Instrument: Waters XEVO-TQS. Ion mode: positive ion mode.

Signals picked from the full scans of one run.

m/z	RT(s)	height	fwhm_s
612.569	118	2.6e7	16
173.236	118	2.5e7	8
835.378	118	2.0e7	13
613.081	119	2.2e7	8
173.172	120	2.9e7	21
694.564	121	2.6e7	17
761.259	121	2.4e7	18
172.916	122	3.3e7	45
761.003	122	3.2e7	31
712.614	122	2.3e7	10
612.697	122	2.3e7	16
612.953	122	2.2e7	10
760.555	125	3.5e7	47
692.259	127	2.8e7	25
751.722	128	3.4e7	27
751.594	128	2.9e7	13
752.170	128	2.8e7	8
760.747	129	3.4e7	39
760.939	129	3.2e7	31
751.978	129	3.0e7	14
686.627	130	3.6e7	42
833.266	131	4.7e7	122
760.427	133	4.4e7	50
535.885	133	4.0e7	75
536.205	133	3.7e7	40
536.269	134	3.3e7	33
750.954	135	6.1e7	43
750.762	135	5.9e7	79
750.698	135	5.9e7	41
751.146	135	5.7e7	35
751.082	135	5.7e7	40
750.634	135	5.7e7	43
751.210	135	5.2e7	37
750.570	135	5.2e7	38
751.274	135	4.7e7	35
750.506	135	4.6e7	37
751.402	135	4.5e7	32
686.499	135	4.2e7	55
751.466	135	4.0e7	29
751.530	135	3.9e7	25
760.491	135	3.8e7	41
733.544	135	3.6e7	42
686.755	135	3.5e7	42
751.786	135	3.5e7	21
760.875	135	3.5e7	40
173.044	135	3.4e7	48
760.683	135	3.3e7	42
687.075	135	3.3e7	33
751.658	135	3.2e7	31
750.890	136	6.2e7	78
750.826	136	6.1e7	38
751.018	136	5.8e7	43
833.330	136	4.9e7	123
513.737	136	4.7e7	25
536.141	136	3.9e7	51
751.914	136	3.3e7	6
172.788	136	3.2e7	43
487.621	138	4.3e7	43
487.685	138	3.9e7	15
535.565	138	3.5e7	38
751.338	141	4.3e7	35
712.486	141	3.9e7	46
760.811	141	3.3e7	41
687.011	141	3.1e7	38
750.442	142	4.1e7	35
536.013	142	4.0e7	71
714.470	142	3.6e7	16
535.757	143	3.9e7	67
535.821	144	4.2e7	70
686.563	144	3.8e7	58
715.174	145	3.8e7	29
459.775	146	3.6e7	11
326.433	147	4.2e7	14
535.629	147	3.8e7	45
536.077	149	4.3e7	70
535.693	150	3.7e7	61
612.441	152	3.6e7	50
730.152	153	4.0e7	9
331.555	155	5.4e7	14
334.692	158	4.3e7	32
141.994	160	3.9e7	7
141.866	160	3.8e7	6
141.802	161	3.9e7	17
141.738	161	3.7e7	7
326.433	166	3.9e7	17
513.737	170	4.8e7	22
331.555	177	4.7e7	7
327.330	177	3.6e7	9
757.355	178	4.5e7	91
183.160	178	3.7e7	11
750.506	179	4.8e7	21
751.402	179	4.2e7	14
760.427	180	4.0e7	49
751.274	183	4.4e7	19
750.442	183	4.0e7	13
750.954	184	5.9e7	35
750.826	184	5.9e7	34
751.018	184	5.8e7	33
750.698	184	5.8e7	32
751.082	184	5.8e7	34
